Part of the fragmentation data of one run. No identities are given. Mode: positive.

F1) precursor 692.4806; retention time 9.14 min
peak_list = {175.1332: 999, 195.1485: 932, 233.1684: 836, 117.0880: 778, 99.0780: 750, 690.4927: 605, 190.8992: 538, 689.4913: 538, 243.1518: 500, 81.0290: 481, 177.1276: 481, 214.1523: 423, 689.3685: 404, 204.1546: 356, 272.2045: 356, 447.8257: 356, 239.1535: 346, 153.1215: 327, 267.1710: 327, 446.2860: 327, 158.1234: 317, 207.2107: 317, 427.3226: 317, 487.3266: 317, 184.0720: 308, 277.2225: 308, 471.2919: 308, 480.2633: 308}

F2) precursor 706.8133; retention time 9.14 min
peak_list = {706.8145: 999, 703.5112: 376, 108.0846: 262, 704.0398: 230, 175.1338: 211, 233.1678: 182, 704.4670: 179, 115.0744: 175, 546.8205: 168, 81.0299: 149, 223.1409: 149, 437.9642: 146, 362.8020: 139, 162.0694: 135, 643.7787: 135, 666.9519: 135, 235.1562: 120, 317.2036: 120, 408.2690: 117, 561.3505: 117, 625.9466: 117, 137.1057: 113, 341.2545: 106, 543.3860: 106, 621.3734: 106, 695.7802: 106, 115.1072: 102, 215.1411: 102}

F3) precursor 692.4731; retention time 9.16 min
peak_list = {692.4713: 999, 175.1322: 173, 195.1499: 130, 190.9030: 128, 158.1007: 123, 166.1288: 123, 690.4786: 123, 108.0862: 119, 689.5015: 117, 101.0944: 112, 233.1628: 103, 89.0560: 99, 117.0814: 97, 137.1049: 92, 525.3251: 90, 689.3345: 88, 371.2417: 85, 653.9080: 81, 299.2032: 79, 341.3419: 79, 139.1052: 76, 188.9132: 76, 307.1967: 76, 441.3180: 76, 463.0315: 76, 690.8248: 76, 174.1161: 72, 247.8270: 72}

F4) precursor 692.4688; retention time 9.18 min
peak_list = {692.4652: 999, 108.0854: 299, 190.9007: 253, 157.1229: 210, 117.0898: 191, 244.1647: 188, 233.1719: 179, 179.1111: 157, 297.1293: 157, 166.1272: 139, 525.3629: 139, 101.0974: 133, 676.6287: 130, 689.5048: 130, 689.6907: 126, 133.0893: 120, 224.1766: 117, 291.2144: 117, 447.2953: 111, 153.0465: 108, 388.9212: 108, 690.8204: 108, 357.1637: 105, 151.1037: 102, 677.7996: 102, 166.0643: 99, 446.2888: 99, 183.1102: 96}

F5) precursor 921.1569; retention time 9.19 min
peak_list = {360.2479: 999, 99.0782: 948, 302.7042: 847, 795.5411: 847, 331.2248: 835, 621.4237: 809, 433.9377: 759, 737.5112: 721, 244.1669: 658, 780.3085: 658, 302.2124: 619, 505.3218: 619, 101.0942: 607, 157.1205: 607, 473.9724: 607, 331.2661: 594, 390.2413: 582, 563.3843: 582, 117.0887: 569, 175.1335: 569, 273.1845: 544, 447.3152: 544, 227.1981: 531, 853.5914: 531, 380.2783: 506, 387.7722: 506, 216.1478: 480, 796.5568: 480}

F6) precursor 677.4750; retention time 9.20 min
peak_list = {137.1045: 999, 117.0892: 749, 87.0422: 678, 674.4600: 678, 675.4539: 618, 365.1294: 535, 380.2231: 535, 675.4956: 511, 244.1646: 500, 398.8030: 500, 311.8624: 488, 463.2872: 488, 313.3062: 476, 347.2074: 464, 264.1809: 416, 320.3041: 404, 102.0857: 393, 185.1389: 393, 521.3257: 393, 590.8934: 393, 675.9415: 393, 183.2194: 381, 449.2961: 381, 266.1801: 369, 279.9402: 369, 659.4582: 369, 300.1971: 357, 313.2000: 357}

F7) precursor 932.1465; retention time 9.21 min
peak_list = {932.1487: 999, 929.1660: 113, 101.0967: 109, 929.6752: 98, 737.4962: 88, 679.4760: 81, 282.1914: 79, 320.7397: 75, 381.7510: 70, 505.3447: 68, 551.7880: 64, 929.4367: 64, 929.7561: 64, 928.6417: 62, 302.7146: 60, 413.9307: 60, 598.2631: 55, 766.9984: 55, 802.0485: 55, 87.0390: 53, 296.9667: 53, 835.8166: 53, 113.1327: 51, 313.1975: 51, 559.8046: 51, 720.5159: 51, 806.0587: 51, 81.0297: 49}

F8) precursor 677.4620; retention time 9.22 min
peak_list = {677.4631: 999, 175.1351: 323, 137.1048: 306, 117.0904: 194, 675.5106: 194, 195.1500: 191, 235.1599: 188, 244.1517: 188, 675.4481: 181, 632.4285: 161, 675.8245: 152, 99.0803: 145, 447.2921: 132, 563.3989: 132, 674.9641: 132, 101.0951: 129, 273.6977: 115, 383.2501: 115, 419.2301: 115, 623.3760: 115, 674.5309: 115, 217.1461: 112, 424.2618: 112, 217.1730: 109, 464.3163: 109, 446.3001: 105, 323.2324: 102, 206.1399: 99}

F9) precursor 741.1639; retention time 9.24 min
peak_list = {741.1633: 999, 737.4875: 333, 137.1063: 299, 411.3610: 243, 739.5508: 243, 739.4704: 226, 738.5826: 220, 107.0632: 214, 204.1520: 203, 738.7266: 203, 284.2628: 186, 102.0980: 181, 392.0943: 181, 89.0555: 175, 166.1203: 175, 253.1423: 169, 737.7958: 169, 319.2165: 164, 688.4668: 164, 736.7247: 164, 108.0825: 158, 377.2425: 158, 687.1477: 158, 507.8435: 152, 719.4898: 152, 217.1510: 147, 320.2254: 147, 457.3127: 147}

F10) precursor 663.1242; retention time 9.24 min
peak_list = {663.1201: 999, 233.1752: 310, 661.4657: 275, 99.0831: 201, 166.1231: 180, 505.3297: 163, 117.0873: 160, 137.1052: 160, 89.0574: 151, 215.1541: 151, 185.1121: 145, 621.4310: 145, 115.0742: 139, 607.3811: 139, 409.2747: 136, 186.1276: 133, 157.1236: 130, 608.3917: 127, 660.5511: 127, 225.0765: 121, 302.2066: 121, 659.5083: 121, 175.1299: 118, 311.1089: 118, 659.2136: 118, 563.3859: 115, 206.1369: 109, 325.1653: 109}

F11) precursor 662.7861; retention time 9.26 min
peak_list = {662.7844: 999, 108.0837: 375, 117.0870: 328, 166.1345: 274, 137.1061: 252, 81.0306: 224, 87.0404: 214, 235.1630: 173, 186.1212: 170, 215.1388: 164, 115.0725: 158, 195.1514: 158, 157.1201: 154, 236.1564: 151, 317.2126: 151, 659.4810: 151, 505.3418: 142, 101.0964: 139, 253.8484: 135, 261.2086: 120, 208.1378: 117, 99.0784: 113, 301.1918: 113, 340.2297: 113, 233.1669: 110, 237.1566: 110, 324.9693: 110, 346.2314: 110}

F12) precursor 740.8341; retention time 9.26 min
peak_list = {740.8293: 999, 738.4985: 278, 292.2154: 228, 737.5001: 207, 737.5895: 181, 215.1484: 173, 504.8179: 164, 173.1519: 160, 272.6962: 160, 175.1305: 156, 84.0613: 152, 465.3438: 148, 214.1351: 139, 277.1882: 139, 381.2419: 139, 503.3327: 139, 221.1098: 135, 403.2504: 135, 725.5345: 126, 329.2136: 122, 101.0608: 118, 113.0701: 118, 302.2028: 118, 325.8840: 118, 174.1469: 110, 322.1946: 110, 327.3056: 110, 430.3518: 105}

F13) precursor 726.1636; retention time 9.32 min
peak_list = {726.1561: 999, 724.2449: 459, 724.5147: 349, 117.0882: 197, 195.1478: 197, 723.9964: 188, 108.0840: 167, 331.2314: 164, 175.1317: 152, 99.0771: 140, 237.1583: 116, 698.2371: 113, 166.1347: 110, 724.4318: 110, 196.1408: 107, 558.3085: 107, 194.1208: 104, 247.8290: 104, 512.8339: 104, 291.2133: 101, 325.2154: 101, 532.6418: 101, 183.1302: 92, 272.1967: 92, 268.1206: 89, 541.0338: 89, 557.3832: 89, 186.1253: 86}

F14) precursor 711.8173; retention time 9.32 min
peak_list = {711.8159: 999, 233.1763: 219, 137.1068: 186, 545.9643: 179, 709.3492: 179, 101.0946: 173, 185.1147: 173, 707.0941: 173, 709.5357: 163, 117.0889: 159, 133.0864: 149, 166.1305: 149, 457.3455: 146, 265.1909: 133, 112.0683: 126, 371.2445: 123, 401.0136: 123, 657.1829: 123, 708.4534: 116, 179.1160: 113, 376.9214: 113, 108.0852: 110, 533.3165: 110, 215.1206: 106, 563.3660: 106, 220.1123: 103, 283.2583: 103, 290.1788: 103}

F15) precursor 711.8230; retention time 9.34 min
peak_list = {711.8159: 999, 117.0889: 379, 709.4506: 179, 175.1291: 169, 275.1472: 169, 709.4811: 166, 291.2217: 144, 453.3139: 138, 708.9655: 135, 460.7985: 132, 447.2913: 125, 379.2462: 122, 553.3679: 122, 659.7662: 122, 313.1962: 113, 267.1828: 110, 489.3492: 110, 593.6982: 110, 157.1223: 106, 697.4263: 106, 708.3116: 106, 287.1969: 103, 339.7308: 103, 643.5196: 103, 515.3651: 100, 525.4764: 97, 709.5377: 97, 628.0743: 94}

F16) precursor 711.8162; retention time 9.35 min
peak_list = {711.8128: 999, 175.1336: 258, 283.2617: 258, 273.1885: 237, 108.0837: 175, 137.1057: 175, 233.1727: 175, 195.8064: 160, 708.5196: 141, 157.1071: 135, 709.4525: 135, 195.1492: 132, 388.2408: 129, 438.3029: 129, 117.0862: 114, 354.9043: 114, 667.4559: 114, 115.0739: 105, 208.1366: 101, 87.0407: 98, 345.2305: 98, 99.0810: 95, 175.1012: 95, 372.2665: 95, 710.1529: 95, 111.0566: 89, 179.1133: 89, 302.2148: 89}

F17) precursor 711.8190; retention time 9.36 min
peak_list = {711.8142: 999, 175.1349: 192, 233.1707: 165, 331.1963: 130, 708.4902: 125, 247.8282: 117, 382.2091: 117, 709.8180: 107, 709.7374: 95, 659.9783: 90, 243.1629: 87, 167.0914: 85, 189.1343: 85, 460.8034: 85, 234.8342: 82, 329.2494: 82, 115.0738: 80, 146.1106: 77, 650.1298: 77, 666.9476: 77, 709.4685: 77, 195.1458: 75, 313.2250: 75, 424.2661: 75, 279.2005: 72, 85.0888: 70, 108.0818: 70, 137.1002: 70}

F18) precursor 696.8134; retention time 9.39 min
peak_list = {696.8113: 999, 117.0912: 234, 108.0854: 204, 190.9003: 184, 99.0760: 159, 115.0745: 141, 409.2589: 113, 175.1333: 108, 303.8939: 101, 386.9025: 101, 295.2163: 98, 214.1547: 96, 325.8805: 93, 350.2564: 93, 386.3470: 93, 115.0908: 86, 511.8466: 86, 521.3249: 86, 609.6636: 86, 128.0227: 83, 166.1483: 83, 147.1019: 78, 320.2115: 75, 335.2766: 75, 176.1352: 73, 215.1465: 73, 414.2637: 73, 417.7720: 73}

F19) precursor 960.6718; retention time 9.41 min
peak_list = {960.6687: 999, 958.6680: 172, 957.6412: 117, 958.0105: 102, 575.3596: 85, 958.9854: 85, 190.9033: 80, 375.1461: 75, 411.1550: 75, 540.7664: 75, 790.4945: 72, 815.6196: 72, 290.0192: 67, 789.6318: 67, 852.5640: 67, 956.6641: 67, 793.5496: 62, 908.2415: 62, 324.0750: 60, 667.4583: 60, 669.4658: 60, 403.8813: 57, 622.7703: 57, 850.1058: 57, 953.0662: 57, 770.6487: 55, 242.1349: 52, 291.0743: 52}

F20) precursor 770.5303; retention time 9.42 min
peak_list = {770.5289: 999, 262.2561: 228, 87.0409: 202, 768.5099: 149, 767.5683: 131, 283.2621: 125, 387.2314: 125, 335.2374: 120, 679.9249: 118, 606.3989: 110, 752.6183: 110, 351.2230: 100, 273.1938: 97, 745.5212: 97, 768.0729: 95, 166.0993: 90, 325.8858: 90, 400.2569: 90, 433.0590: 90, 465.3171: 90, 489.3169: 87, 572.5280: 87, 115.1068: 85, 264.2373: 85, 328.8931: 85, 585.4044: 85, 754.6334: 85, 577.3659: 82}

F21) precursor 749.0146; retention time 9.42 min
peak_list = {745.8411: 999, 745.4962: 626, 749.0178: 441, 186.1266: 360, 283.2604: 342, 746.5402: 338, 746.1890: 311, 206.1358: 225, 264.1797: 207, 746.1465: 180, 313.2907: 176, 423.7752: 167, 747.4084: 162, 521.3312: 158, 723.5093: 158, 301.1118: 153, 734.4154: 153, 161.1111: 149, 329.0077: 149, 495.3196: 149, 661.4630: 149, 244.1801: 144, 258.2401: 140, 256.0971: 135, 496.3161: 135, 315.2088: 131, 697.7888: 131, 191.1270: 126}

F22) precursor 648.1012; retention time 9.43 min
peak_list = {648.1077: 999, 645.4175: 140, 646.4784: 112, 644.9373: 108, 525.3654: 105, 645.2026: 80, 402.7413: 75, 117.0889: 71, 646.4408: 69, 606.4061: 64, 252.1255: 62, 438.2771: 60, 228.0416: 57, 607.7485: 57, 645.6904: 57, 646.1711: 57, 177.1153: 53, 247.8277: 53, 496.8222: 50, 175.1315: 48, 505.3457: 48, 188.9062: 46, 356.1462: 46, 488.8705: 46, 244.1696: 44, 447.3127: 44}

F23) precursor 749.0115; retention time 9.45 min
peak_list = {749.0200: 999, 745.8384: 715, 745.5019: 538, 746.0136: 165, 284.2696: 145, 332.1731: 139, 746.5076: 139, 747.0117: 133, 522.3008: 109, 696.7888: 106, 227.1233: 103, 715.8332: 98, 373.1718: 95, 460.2965: 95, 747.4248: 92, 226.1603: 89, 175.1277: 86, 176.1376: 83, 568.4901: 83, 615.4183: 83, 697.4559: 83, 649.0439: 80, 746.1431: 80, 747.1522: 80, 130.0975: 77, 173.1495: 77, 191.0108: 77, 259.1898: 77}

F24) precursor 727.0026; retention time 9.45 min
peak_list = {724.5065: 999, 727.0002: 621, 724.2518: 399, 724.9962: 358, 283.2676: 271, 447.2908: 259, 501.0290: 164, 449.2628: 160, 664.4653: 156, 429.7798: 152, 725.0525: 148, 724.0012: 140, 724.7485: 140, 137.1083: 136, 564.3665: 136, 198.1318: 132, 460.2182: 132, 634.4313: 132, 720.9979: 132, 723.8939: 132, 682.4287: 127, 117.0887: 123, 399.2685: 123, 487.1006: 123, 101.0772: 119, 291.2187: 115, 475.2888: 115, 255.1881: 111}

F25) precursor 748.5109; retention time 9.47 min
peak_list = {748.5168: 999, 746.1778: 580, 745.5040: 569, 283.2681: 308, 745.8367: 290, 175.1307: 276, 746.5573: 244, 186.1249: 218, 746.5107: 190, 166.1251: 168, 117.0901: 165, 267.1828: 150, 399.2361: 150, 745.5800: 147, 159.1194: 132, 731.1598: 129, 201.8666: 125, 745.1913: 125, 746.8436: 125, 735.4675: 122, 319.1562: 118, 702.8147: 118, 745.4458: 118, 745.6591: 115, 331.2272: 111, 411.2544: 107, 209.1257: 104, 526.3588: 104}

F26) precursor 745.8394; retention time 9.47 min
peak_list = {745.8476: 999, 233.1718: 317, 742.8229: 302, 157.1011: 297, 117.0887: 262, 720.4993: 218, 517.8644: 208, 743.8612: 203, 366.2354: 193, 175.1357: 178, 275.0895: 173, 654.4741: 173, 743.6067: 173, 203.0723: 168, 743.5100: 168, 124.0942: 163, 460.3033: 163, 484.2215: 163, 743.5692: 163, 660.4306: 153, 356.7742: 143, 743.4006: 143, 244.8957: 138, 237.1100: 134, 413.3827: 134, 424.7482: 134, 265.1375: 129, 619.3974: 124}

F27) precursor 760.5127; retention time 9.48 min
peak_list = {760.5090: 999, 99.0770: 454, 117.0897: 331, 757.6087: 305, 495.8542: 272, 175.1335: 260, 259.1747: 253, 758.8536: 246, 410.2758: 227, 568.3649: 227, 234.8301: 221, 409.0987: 214, 758.2025: 214, 306.2025: 195, 181.1315: 188, 279.1765: 188, 264.2401: 182, 274.1850: 182, 445.3128: 182, 756.4622: 182, 335.1285: 175, 578.8457: 175, 179.1174: 169, 379.3012: 169, 757.4597: 169, 118.0833: 162, 199.1089: 162, 227.1324: 162}

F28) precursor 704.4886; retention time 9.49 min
peak_list = {704.4885: 999, 115.0769: 174, 195.1479: 171, 702.5198: 157, 701.0012: 154, 234.1626: 134, 701.9976: 120, 213.1166: 117, 702.0364: 111, 487.3219: 105, 279.0764: 102, 701.5283: 102, 233.1683: 97, 123.0358: 94, 326.8384: 94, 460.4479: 94, 166.1254: 88, 283.2640: 85, 373.7418: 85, 403.2343: 85, 648.3953: 85, 200.9863: 83, 261.1315: 80, 554.3691: 80, 684.4948: 80, 271.0723: 74, 488.0410: 74, 508.8456: 74}

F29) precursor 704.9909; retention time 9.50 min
peak_list = {704.9887: 999, 702.9718: 200, 703.0181: 190, 702.5161: 150, 283.2654: 145, 233.1867: 136, 108.0838: 131, 703.2385: 123, 117.0881: 113, 102.0991: 104, 264.1702: 104, 702.2263: 104, 702.4558: 104, 651.0270: 101, 173.1514: 99, 389.2495: 99, 702.1202: 91, 351.9156: 86, 692.2173: 86, 234.8308: 84, 145.0632: 81, 341.7158: 81, 563.3752: 81, 231.0708: 79, 311.2174: 76, 445.7791: 76, 701.5293: 76, 99.0758: 74}

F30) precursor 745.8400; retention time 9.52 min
peak_list = {745.8389: 999, 505.3388: 451, 117.0869: 403, 108.0853: 286, 526.3339: 247, 283.2651: 233, 338.0250: 228, 506.3510: 228, 743.8492: 213, 87.0401: 204, 186.1219: 189, 660.4596: 189, 157.1243: 170, 562.3713: 170, 133.1006: 165, 244.1636: 165, 280.1986: 160, 368.1814: 160, 494.1072: 155, 118.0895: 150, 233.1616: 150, 330.7359: 150, 657.9080: 150, 743.1757: 150, 227.1095: 141, 553.3685: 141, 738.4968: 141, 273.1860: 136}

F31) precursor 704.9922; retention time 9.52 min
peak_list = {704.9873: 999, 243.1824: 278, 702.4966: 263, 703.2268: 263, 284.2644: 184, 702.0145: 184, 283.2623: 173, 267.1807: 139, 133.0830: 131, 701.4901: 128, 262.8477: 124, 283.2427: 124, 606.7086: 124, 703.0050: 124, 224.1534: 120, 684.1194: 120, 685.7081: 120, 199.1460: 116, 186.1174: 113, 643.7549: 113, 702.2015: 113, 307.0992: 109, 115.0712: 105, 662.9805: 105, 648.1134: 101, 115.1073: 98, 137.1076: 98, 344.7356: 98}

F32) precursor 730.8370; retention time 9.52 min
peak_list = {730.8290: 999, 727.4816: 569, 727.0042: 506, 175.1330: 458, 728.5155: 361, 726.3618: 291, 491.3191: 285, 692.4680: 257, 186.1234: 250, 302.7108: 243, 291.8574: 236, 317.8943: 236, 704.4838: 236, 147.0669: 229, 693.2101: 229, 292.0974: 222, 315.8856: 222, 561.3695: 222, 726.9380: 215, 728.7424: 215, 108.0817: 208, 313.2017: 208, 463.9427: 208, 640.5860: 208, 115.1073: 201, 563.3671: 201, 725.8922: 201, 726.0455: 201}

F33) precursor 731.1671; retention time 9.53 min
peak_list = {731.1644: 999, 175.1298: 231, 233.1777: 170, 117.0911: 160, 101.0928: 156, 176.1366: 120, 729.5811: 110, 727.9909: 108, 99.0754: 104, 133.0845: 96, 447.2973: 92, 620.8998: 88, 227.2081: 80, 350.8994: 78, 704.9926: 78, 563.3640: 76, 633.9153: 72, 729.4990: 72, 366.8418: 68, 454.2993: 62, 659.4324: 62, 108.0850: 60, 465.7711: 58, 727.4927: 58, 349.9054: 56, 395.2393: 56, 538.8947: 56, 565.7457: 56}

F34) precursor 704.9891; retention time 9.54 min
peak_list = {704.9867: 999, 703.0087: 317, 702.5020: 284, 702.0011: 189, 701.8073: 186, 701.4669: 160, 253.8486: 150, 433.2724: 150, 539.3542: 131, 283.2729: 128, 682.1418: 120, 108.0824: 117, 703.4700: 117, 702.1562: 113, 339.2505: 109, 361.2220: 109, 81.0271: 106, 101.0725: 106, 117.0842: 106, 243.1537: 106, 517.3224: 106, 253.1769: 102, 438.2369: 102, 701.1148: 102, 675.6213: 98, 279.1553: 95, 293.6864: 95, 311.1829: 95}

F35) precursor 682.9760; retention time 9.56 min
peak_list = {682.9789: 999, 681.4752: 306, 680.4902: 220, 117.0925: 209, 283.2645: 179, 115.0757: 175, 275.1790: 164, 680.9617: 164, 108.0754: 142, 575.8608: 142, 679.9968: 134, 681.2355: 134, 629.3787: 130, 411.9218: 127, 455.2929: 127, 653.5930: 127, 161.1080: 123, 298.7277: 119, 592.1728: 116, 648.7336: 116, 667.4171: 116, 547.0217: 112, 103.0787: 108, 229.1453: 108, 385.2802: 108, 618.4036: 108, 657.0268: 108}

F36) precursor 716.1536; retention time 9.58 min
peak_list = {716.1531: 999, 714.0161: 822, 713.5176: 416, 714.5319: 339, 117.0917: 312, 233.1801: 181, 108.0825: 172, 283.2633: 152, 186.1255: 145, 101.0947: 138, 81.0302: 123, 545.3741: 123, 467.3205: 116, 714.0989: 114, 703.1844: 111, 686.2770: 104, 175.1192: 102, 292.2173: 102, 194.9828: 99, 488.8540: 97, 642.4456: 94, 702.2287: 94, 87.0438: 92, 525.3511: 89, 373.2652: 85, 712.4682: 85, 213.9661: 80, 700.5074: 80}

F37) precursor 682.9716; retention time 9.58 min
peak_list = {682.9760: 999, 680.9658: 349, 680.4615: 287, 681.2023: 170, 283.2491: 153, 681.1138: 121, 247.8350: 118, 680.9214: 118, 300.7036: 114, 324.7358: 114, 190.8968: 111, 609.9083: 111, 680.8541: 111, 289.6899: 108, 517.3582: 105, 605.3599: 105, 679.4415: 101, 659.4487: 98, 670.1940: 95, 133.0842: 91, 245.1667: 91, 441.3066: 91, 472.3714: 91, 629.3578: 91, 681.1586: 91, 547.4507: 88, 638.4252: 88, 671.4850: 88}

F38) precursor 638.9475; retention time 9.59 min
peak_list = {638.9516: 999, 637.4398: 169, 117.0891: 158, 636.4459: 125, 284.2675: 116, 313.2268: 83, 264.2689: 79, 263.1729: 76, 637.3401: 76, 225.1136: 74, 348.3254: 74, 475.1714: 74, 80.9477: 72, 414.1783: 72, 199.0982: 70, 348.1767: 70, 468.5121: 70, 610.7130: 70, 290.9953: 67, 269.1347: 65, 526.3581: 65, 600.2585: 65, 381.2780: 63, 283.2714: 60, 301.6881: 60, 306.8153: 60, 400.2639: 60, 101.0705: 58}

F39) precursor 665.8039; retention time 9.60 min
peak_list = {663.4550: 999, 383.1427: 827, 604.4138: 827, 567.3008: 723, 628.8355: 672, 195.0129: 637, 505.3318: 637, 416.2701: 620, 503.3217: 620, 551.3214: 620, 255.1059: 603, 189.1115: 586, 351.7330: 586, 380.2440: 586, 608.3817: 586, 117.0928: 568, 157.1257: 568, 165.0951: 568, 342.2191: 568, 423.3779: 568, 607.3987: 568, 321.1804: 551, 195.1464: 534, 233.1061: 534, 99.0746: 517, 175.0922: 517, 327.0738: 517, 386.3395: 517}

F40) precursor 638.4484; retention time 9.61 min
peak_list = {638.4482: 999, 89.0576: 84, 481.2638: 73, 284.2708: 68, 611.0192: 58, 227.1219: 54, 233.1808: 54, 573.6040: 54, 119.0799: 50, 283.2608: 50, 634.6569: 50, 635.4562: 50, 636.4339: 50, 217.0987: 49, 349.1517: 49, 400.2911: 49, 111.0629: 47, 277.1857: 47, 419.1187: 47, 591.5656: 47, 633.9303: 45, 635.9744: 44, 634.4581: 42, 318.7413: 41, 435.2971: 41, 492.9605: 41, 577.2677: 41, 178.0995: 39}

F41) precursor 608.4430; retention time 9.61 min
peak_list = {606.5864: 999, 123.1159: 558, 201.0984: 519, 606.6509: 480, 195.1497: 454, 455.2479: 454, 373.2838: 402, 569.3705: 402, 588.5378: 402, 277.1792: 389, 417.2771: 389, 386.2407: 376, 549.8712: 376, 606.4504: 376, 241.1805: 363, 570.3671: 363, 81.0663: 350, 385.0279: 350, 241.9108: 337, 407.2096: 337, 276.7962: 324, 605.4195: 324, 329.2344: 311, 394.9602: 311, 418.9968: 299, 422.7237: 299, 447.2660: 299, 510.3297: 299}

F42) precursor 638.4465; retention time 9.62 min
peak_list = {638.4527: 999, 636.4814: 122, 635.4145: 70, 391.2967: 62, 635.9714: 58, 289.6885: 48, 413.2646: 46, 429.7845: 46, 283.2625: 45, 401.2268: 45, 564.3942: 45, 619.6142: 41, 635.3391: 41, 636.4183: 39, 211.0934: 38, 80.0208: 36, 117.0862: 36, 437.2194: 36, 505.3438: 36, 525.3320: 36, 635.7548: 35, 175.0713: 34, 247.0236: 34, 111.9771: 32, 205.0531: 32, 410.9941: 32, 459.0905: 32, 479.3129: 32}

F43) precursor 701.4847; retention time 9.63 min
peak_list = {302.2054: 999, 175.1333: 946, 244.1673: 892, 699.8113: 856, 307.1143: 838, 115.0787: 749, 457.2664: 749, 224.1696: 714, 243.8198: 696, 320.8925: 678, 101.0753: 660, 108.0826: 642, 698.7131: 642, 548.3354: 624, 176.1366: 606, 659.9458: 606, 117.0894: 589, 195.8057: 571, 221.1073: 571, 270.6984: 571, 403.2509: 571, 660.6544: 571, 681.2224: 571, 681.8990: 571, 166.1235: 553, 292.0518: 553, 415.2715: 553, 505.3327: 553}

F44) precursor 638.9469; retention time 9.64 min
peak_list = {638.9456: 999, 635.9735: 504, 636.4696: 227, 203.0431: 165, 528.1033: 165, 115.9665: 152, 341.0079: 152, 300.9712: 143, 123.0407: 138, 303.1502: 138, 385.2314: 138, 316.2138: 134, 635.4290: 134, 288.6915: 129, 569.3790: 129, 357.2649: 125, 367.2599: 125, 636.9660: 125, 589.6187: 120, 601.1788: 120, 430.2967: 116, 602.9191: 116, 97.0627: 111, 264.2700: 111, 355.1577: 111, 549.1862: 111, 586.4347: 111, 211.0118: 107}

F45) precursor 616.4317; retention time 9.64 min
peak_list = {540.0009: 999, 393.9709: 851, 331.9536: 814, 212.9142: 677, 477.9863: 661, 246.9192: 639, 254.9253: 634, 290.9247: 634, 558.0135: 634, 247.9328: 619, 413.9742: 619, 287.9481: 566, 289.9448: 529, 391.9687: 523, 269.9368: 492, 232.9213: 486, 274.9301: 439, 329.9583: 439, 243.9426: 423, 248.9175: 418, 351.9613: 418, 475.9989: 402, 307.9643: 375, 613.9550: 322, 614.4603: 317, 227.9257: 301, 267.9410: 285, 245.9377: 280}

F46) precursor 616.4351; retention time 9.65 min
peak_list = {616.4368: 999, 540.0014: 478, 477.9820: 379, 274.9344: 322, 243.9419: 282, 309.9499: 270, 246.9238: 251, 393.9674: 243, 229.9207: 227, 331.9484: 217, 475.9929: 209, 267.9362: 186, 287.9450: 186, 245.9355: 168, 269.9338: 168, 558.0117: 166, 455.9913: 156, 247.9305: 154, 125.9877: 148, 285.9468: 146, 204.9759: 144, 227.9263: 144, 411.9810: 140, 311.9449: 138, 352.9381: 136, 373.9620: 120, 289.9484: 118, 288.9274: 113}

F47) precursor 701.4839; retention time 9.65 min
peak_list = {701.4792: 999, 137.1014: 251, 117.0895: 210, 244.1647: 169, 697.4933: 152, 402.2579: 149, 697.9926: 146, 175.1314: 142, 179.1087: 136, 639.4952: 136, 698.4971: 132, 201.8122: 122, 699.5359: 122, 699.1921: 119, 699.4916: 119, 217.1629: 112, 263.2409: 112, 273.1958: 112, 283.2653: 112, 418.2704: 112, 176.7883: 108, 190.9063: 108, 329.2630: 108, 118.0942: 105, 163.1129: 102, 321.7358: 98, 658.6979: 98, 699.8343: 98}

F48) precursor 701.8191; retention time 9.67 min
peak_list = {701.8132: 999, 699.5255: 115, 144.0773: 109, 467.3142: 95, 215.1469: 91, 376.2863: 89, 661.4622: 77, 233.1729: 71, 286.8604: 69, 115.0734: 67, 137.1044: 67, 322.9619: 67, 124.0508: 65, 157.1240: 65, 175.1304: 65, 227.1208: 65, 302.7177: 65, 195.8056: 63, 359.9211: 63, 502.9946: 63, 79.0623: 61, 699.1262: 61, 699.4608: 61, 196.1391: 59, 265.1363: 59, 698.7120: 59, 243.1708: 57, 407.2966: 57}

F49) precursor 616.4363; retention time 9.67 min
peak_list = {616.4374: 999, 540.0033: 833, 245.9355: 614, 475.9890: 422, 558.0185: 397, 283.2657: 360, 290.9272: 332, 243.9447: 327, 393.9688: 324, 287.9430: 315, 247.9328: 293, 289.9427: 293, 329.9533: 279, 477.9924: 273, 225.9275: 270, 227.9230: 259, 269.9324: 245, 349.9630: 245, 288.9314: 236, 331.9529: 228, 413.9736: 225, 274.9340: 200, 415.9766: 197, 186.9625: 172, 246.9222: 172, 291.9328: 158, 309.9495: 158, 391.9760: 149}

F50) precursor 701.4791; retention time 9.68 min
peak_list = {701.4764: 999, 117.0916: 126, 175.1297: 112, 267.1838: 96, 698.4872: 86, 108.0835: 84, 682.8094: 79, 101.0960: 74, 157.1243: 74, 616.9330: 74, 616.4321: 70, 243.1656: 68, 243.1924: 62, 597.3785: 62, 291.2198: 60, 642.4150: 60, 215.1395: 57, 247.8277: 55, 259.8488: 55, 409.2499: 55, 684.5078: 55, 447.2940: 53, 681.4436: 52, 685.0701: 52, 234.1784: 50, 313.1865: 50, 433.2784: 50, 526.3384: 50}

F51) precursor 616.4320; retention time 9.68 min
peak_list = {616.4348: 999, 477.9835: 358, 475.9870: 326, 558.0175: 300, 539.9990: 278, 393.9690: 272, 455.9834: 263, 245.9370: 261, 227.9259: 244, 248.9155: 240, 287.9456: 192, 246.9189: 186, 291.9378: 149, 269.9416: 140, 274.9307: 138, 229.9164: 136, 288.9272: 134, 331.9438: 127, 203.9692: 125, 247.9295: 125, 349.9600: 125, 309.9475: 121, 413.9745: 121, 185.9512: 119, 254.9203: 116, 329.9606: 108, 613.9498: 108, 243.9464: 101}
